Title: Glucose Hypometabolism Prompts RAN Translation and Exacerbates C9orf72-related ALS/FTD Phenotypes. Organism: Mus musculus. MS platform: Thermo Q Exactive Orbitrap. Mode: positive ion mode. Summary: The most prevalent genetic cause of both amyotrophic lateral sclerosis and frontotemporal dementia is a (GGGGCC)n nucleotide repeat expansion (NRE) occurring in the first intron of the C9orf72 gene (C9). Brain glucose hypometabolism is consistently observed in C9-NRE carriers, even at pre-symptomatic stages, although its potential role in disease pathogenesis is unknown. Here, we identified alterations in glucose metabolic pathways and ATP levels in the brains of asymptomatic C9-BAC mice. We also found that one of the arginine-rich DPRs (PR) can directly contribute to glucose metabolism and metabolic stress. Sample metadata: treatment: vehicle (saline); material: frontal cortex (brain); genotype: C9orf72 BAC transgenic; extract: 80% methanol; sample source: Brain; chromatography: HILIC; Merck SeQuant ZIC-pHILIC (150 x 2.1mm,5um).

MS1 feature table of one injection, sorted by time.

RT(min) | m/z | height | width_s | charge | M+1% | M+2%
7.72 | 288.202 | 2.3e4 | 27 | - | - | -
7.72 | 174.038 | 2.1e4 | 11 | - | - | -
7.72 | 98.060 | 1.9e4 | 54 | - | - | -
7.74 | 129.102 | 1.1e5 | 14 | - | - | -
7.74 | 148.060 | 1.0e5 | 18 | - | - | -
7.74 | 262.981 | 7.8e4 | 31 | - | - | -
7.74 | 186.995 | 2.7e4 | 50 | - | - | -
7.74 | 163.139 | 2.5e4 | 22 | - | - | -
7.74 | 158.012 | 2.4e4 | 59 | - | - | -
7.74 | 234.169 | 2.2e4 | 62 | - | - | -
7.74 | 219.079 | 2.1e4 | 21 | - | - | -
7.76 | 151.075 | 3.8e5 | 7 | - | - | -
7.76 | 128.953 | 2.2e5 | 57 | - | - | -
7.76 | 183.061 | 9.6e4 | 101 | - | - | -
7.76 | 196.096 | 8.4e4 | 12 | - | - | -
7.76 | 198.123 | 7.2e4 | 14 | - | - | -
7.76 | 100.039 | 3.1e4 | 62 | - | - | -
7.76 | 161.100 | 1.8e4 | 7 | - | - | -
7.79 | 144.927 | 5.7e4 | 58 | - | - | -
7.79 | 247.003 | 5.1e4 | 27 | - | - | -
7.79 | 329.004 | 3.1e4 | 67 | - | - | -
7.79 | 143.117 | 3.0e4 | 73 | - | - | -
7.79 | 304.007 | 2.9e4 | 48 | - | - | -
7.79 | 244.931 | 2.4e4 | 49 | - | - | -
7.79 | 344.983 | 2.0e4 | 19 | - | - | -
7.81 | 222.004 | 2.4e5 | 127 | 1 | 6 | -
7.81 | 330.058 | 5.4e4 | 12 | - | - | -
7.81 | 243.059 | 5.1e4 | 13 | - | - | -
7.81 | 168.945 | 3.2e4 | 30 | - | - | -
7.81 | 316.079 | 2.5e4 | 54 | - | - | -
7.81 | 214.144 | 2.0e4 | 57 | - | - | -
7.83 | 205.104 | 1.4e5 | 12 | - | - | -
7.83 | 150.077 | 1.0e5 | 18 | - | - | -
7.83 | 173.078 | 7.7e4 | 14 | - | - | -
7.83 | 148.042 | 6.4e4 | 18 | - | - | -
7.83 | 148.133 | 4.2e4 | 36 | - | - | -
7.83 | 133.071 | 3.2e4 | 14 | - | - | -
7.83 | 186.075 | 2.8e4 | 48 | - | - | -
7.83 | 195.112 | 2.5e4 | 35 | - | - | -
7.83 | 160.133 | 2.4e4 | 36 | - | - | -
7.85 | 195.122 | 1.5e5 | 58 | - | - | -
7.85 | 199.038 | 1.1e5 | 121 | - | - | -
7.85 | 144.101 | 9.4e4 | 13 | - | - | -
7.85 | 235.912 | 6.5e4 | 31 | - | - | -
7.85 | 145.071 | 4.4e4 | 12 | - | - | -
7.85 | 212.148 | 4.0e4 | 51 | - | - | -
7.85 | 174.112 | 3.7e4 | 62 | - | - | -
7.85 | 261.180 | 3.6e4 | 22 | - | - | -
7.85 | 106.086 | 3.4e4 | 46 | - | - | -
7.85 | 217.103 | 2.8e4 | 19 | - | - | -
7.85 | 283.115 | 2.7e4 | 17 | - | - | -
7.85 | 407.183 | 2.7e4 | 9 | - | - | -
7.85 | 126.074 | 2.1e4 | 22 | - | - | -
7.87 | 155.081 | 1.7e5 | 15 | - | - | -
7.87 | 168.122 | 9.5e4 | 79 | - | - | -
7.87 | 113.107 | 8.7e4 | 20 | - | - | -
7.87 | 241.079 | 4.0e4 | 9 | - | - | -
7.87 | 145.985 | 3.9e4 | 45 | - | - | -
7.87 | 290.268 | 2.9e4 | 67 | - | - | -
7.87 | 261.144 | 2.6e4 | 11 | - | - | -
7.87 | 220.970 | 2.1e4 | 23 | - | - | -
7.89 | 276.125 | 4.2e4 | 11 | - | - | -
7.89 | 251.138 | 4.0e4 | 11 | - | - | -
7.89 | 257.148 | 2.6e4 | 65 | - | - | -
7.89 | 186.148 | 2.2e4 | 54 | - | - | -
7.89 | 225.195 | 2.0e4 | 64 | - | - | -
7.89 | 201.086 | 1.8e4 | 10 | - | - | -
7.91 | 166.107 | 7.7e4 | 13 | - | - | -
7.91 | 233.914 | 6.7e4 | 33 | - | - | -
7.91 | 100.112 | 5.9e4 | 89 | - | - | -
7.91 | 284.159 | 5.3e4 | 25 | - | - | -
7.91 | 257.073 | 5.1e4 | 10 | - | - | -
7.91 | 334.963 | 4.8e4 | 14 | - | - | -
7.91 | 266.149 | 3.7e4 | 13 | - | - | -
7.91 | 162.112 | 3.1e4 | 24 | - | - | -
7.91 | 304.165 | 2.0e4 | 6 | - | - | -
7.91 | 152.948 | 1.9e4 | 10 | - | - | -
7.91 | 226.072 | 1.8e4 | 49 | - | - | -
7.93 | 146.980 | 3.7e5 | 58 | - | - | -
7.93 | 112.087 | 3.3e5 | 50 | 1 | 6 | -
7.93 | 132.076 | 2.8e5 | 31 | - | - | -
7.93 | 213.123 | 2.1e5 | 43 | - | - | -
7.93 | 244.078 | 1.9e5 | 42 | 1 | 9 | -
7.93 | 269.123 | 1.5e5 | 10 | 1 | 17 | -
7.93 | 190.107 | 1.1e5 | 26 | - | - | -
7.93 | 339.132 | 7.8e4 | 9 | - | - | -
7.93 | 305.162 | 7.6e4 | 10 | - | - | -
7.93 | 128.081 | 4.6e4 | 41 | - | - | -
7.93 | 216.122 | 4.5e4 | 14 | - | - | -
7.93 | 169.097 | 3.9e4 | 75 | - | - | -
7.93 | 179.994 | 3.8e4 | 62 | - | - | -
7.93 | 180.101 | 3.8e4 | 43 | - | - | -
7.93 | 170.117 | 2.7e4 | 14 | - | - | -
7.93 | 92.070 | 2.6e4 | 35 | - | - | -
7.93 | 146.027 | 1.9e4 | 8 | - | - | -
7.95 | 152.078 | 1.3e5 | 19 | - | - | -
7.95 | 134.117 | 1.2e5 | 17 | - | - | -
7.95 | 135.002 | 6.9e4 | 14 | - | - | -
7.95 | 192.122 | 6.4e4 | 12 | - | - | -
7.95 | 194.084 | 3.9e4 | 26 | - | - | -
7.95 | 228.083 | 3.5e4 | 14 | - | - | -
7.95 | 228.195 | 3.1e4 | 69 | - | - | -
7.95 | 218.936 | 2.4e4 | 15 | - | - | -
7.95 | 316.952 | 2.0e4 | 11 | - | - | -
7.98 | 152.070 | 1.4e5 | 17 | - | - | -
7.98 | 202.154 | 2.2e4 | 10 | - | - | -
8.00 | 156.076 | 5.4e4 | 90 | - | - | -
8.00 | 236.037 | 4.2e4 | 16 | - | - | -
8.00 | 141.102 | 4.1e4 | 29 | - | - | -
8.00 | 252.015 | 3.0e4 | 14 | - | - | -
8.00 | 199.107 | 1.8e4 | 47 | - | - | -
8.02 | 215.138 | 1.8e5 | 14 | 1 | 10 | -
8.02 | 103.086 | 1.4e5 | 41 | - | - | -
8.02 | 228.097 | 7.4e4 | 11 | - | - | -
8.02 | 117.102 | 7.2e4 | 50 | - | - | -
8.02 | 239.138 | 3.3e4 | 67 | - | - | -
8.02 | 257.098 | 3.2e4 | 21 | - | - | -
8.02 | 601.332 | 2.8e4 | 19 | - | - | -
8.02 | 134.071 | 2.4e4 | 63 | - | - | -
8.02 | 292.991 | 1.9e4 | 11 | - | - | -
8.04 | 217.117 | 2.5e5 | 12 | 1 | 11 | -
8.04 | 146.165 | 1.3e5 | 47 | - | - | -
8.04 | 212.127 | 1.2e5 | 26 | 1 | 17 | 20
8.04 | 139.017 | 5.8e4 | 79 | - | - | -
8.04 | 129.065 | 5.8e4 | 79 | - | - | -
8.04 | 131.081 | 4.9e4 | 73 | - | - | -
8.04 | 252.143 | 3.5e4 | 26 | - | - | -
8.04 | 405.198 | 3.3e4 | 29 | - | - | -
8.04 | 133.076 | 3.0e4 | 45 | - | - | -
8.04 | 132.065 | 2.9e4 | 65 | - | - | -
8.04 | 214.098 | 2.4e4 | 42 | - | - | -
8.04 | 362.227 | 2.4e4 | 13 | - | - | -
8.04 | 76.039 | 2.4e4 | 75 | - | - | -
8.04 | 133.079 | 2.1e4 | 36 | - | - | -
8.04 | 142.049 | 2.1e4 | 54 | - | - | -
8.06 | 116.064 | 1.6e5 | 11 | - | - | -
8.06 | 139.086 | 4.5e4 | 73 | - | - | -
8.06 | 245.149 | 3.6e4 | 16 | - | - | -
8.06 | 263.084 | 3.5e4 | 10 | - | - | -
8.06 | 153.065 | 3.1e4 | 70 | - | - | -
8.06 | 209.128 | 2.5e4 | 21 | - | - | -
8.06 | 147.112 | 2.2e4 | 9 | - | - | -
8.08 | 287.116 | 1.7e5 | 11 | - | - | -
8.08 | 162.050 | 6.3e4 | 12 | - | - | -
8.08 | 184.096 | 5.2e4 | 17 | - | - | -
8.08 | 359.227 | 4.7e4 | 10 | - | - | -
8.08 | 172.133 | 3.7e4 | 74 | - | - | -
8.08 | 158.164 | 2.9e4 | 44 | - | - | -
8.08 | 218.033 | 2.8e4 | 64 | - | - | -
8.08 | 124.024 | 2.8e4 | 75 | - | - | -
8.08 | 275.159 | 2.7e4 | 6 | - | - | -
8.08 | 257.080 | 2.5e4 | 10 | - | - | -
8.08 | 149.059 | 2.1e4 | 55 | - | - | -
8.08 | 605.828 | 2.0e4 | 10 | - | - | -
8.08 | 320.038 | 2.0e4 | 5 | - | - | -
8.08 | 180.978 | 1.9e4 | 27 | - | - | -
8.10 | 94.065 | 2.1e5 | 20 | 1 | 9 | -
8.10 | 146.081 | 9.0e4 | 15 | - | - | -
8.10 | 279.062 | 4.9e4 | 11 | - | - | -
8.10 | 242.052 | 4.4e4 | 79 | - | - | -
8.10 | 397.254 | 2.9e4 | 6 | - | - | -
8.10 | 230.230 | 2.7e4 | 75 | - | - | -
8.10 | 248.081 | 2.6e4 | 12 | - | - | -
8.10 | 184.107 | 2.1e4 | 68 | - | - | -
8.12 | 231.133 | 1.3e5 | 8 | - | - | -
8.12 | 163.053 | 1.3e5 | 20 | - | - | -
8.12 | 167.048 | 1.3e5 | 105 | - | - | -
8.12 | 166.072 | 1.3e5 | 22 | - | - | -
8.12 | 118.081 | 1.0e5 | 13 | - | - | -
8.12 | 302.206 | 9.9e4 | 13 | - | - | -
8.12 | 139.017 | 8.7e4 | 24 | - | - | -
8.12 | 118.082 | 8.7e4 | 6 | - | - | -
8.12 | 119.083 | 4.9e4 | 11 | - | - | -
8.12 | 193.143 | 3.9e4 | 72 | - | - | -
8.12 | 160.107 | 3.5e4 | 10 | - | - | -
8.12 | 224.087 | 3.0e4 | 81 | - | - | -
8.12 | 251.184 | 2.8e4 | 75 | - | - | -
8.12 | 168.076 | 2.7e4 | 13 | - | - | -
8.12 | 165.136 | 2.7e4 | 75 | - | - | -
8.12 | 216.160 | 2.4e4 | 69 | - | - | -
8.12 | 267.133 | 2.4e4 | 7 | - | - | -
8.12 | 161.070 | 2.3e4 | 67 | - | - | -
8.12 | 354.283 | 2.3e4 | 9 | - | - | -
8.12 | 248.162 | 1.9e4 | 38 | - | - | -
8.12 | 200.026 | 1.9e4 | 11 | - | - | -
8.12 | 122.547 | 1.9e4 | 20 | - | - | -
8.14 | 347.106 | 2.9e5 | 11 | - | - | -
8.14 | 327.157 | 2.0e5 | 10 | - | - | -
8.14 | 219.018 | 1.4e5 | 11 | - | - | -
8.14 | 113.071 | 1.3e5 | 23 | - | - | -
8.14 | 399.161 | 1.1e5 | 9 | - | - | -
8.14 | 255.064 | 1.1e5 | 11 | - | - | -
8.14 | 137.070 | 9.3e4 | 30 | - | - | -
8.14 | 221.016 | 7.9e4 | 10 | - | - | -
8.14 | 220.070 | 5.6e4 | 7 | - | - | -
8.14 | 166.054 | 4.6e4 | 68 | - | - | -
8.14 | 277.136 | 3.8e4 | 10 | - | - | -
8.14 | 153.053 | 3.1e4 | 15 | - | - | -
8.14 | 131.117 | 2.8e4 | 74 | - | - | -
8.14 | 262.090 | 2.5e4 | 15 | - | - | -
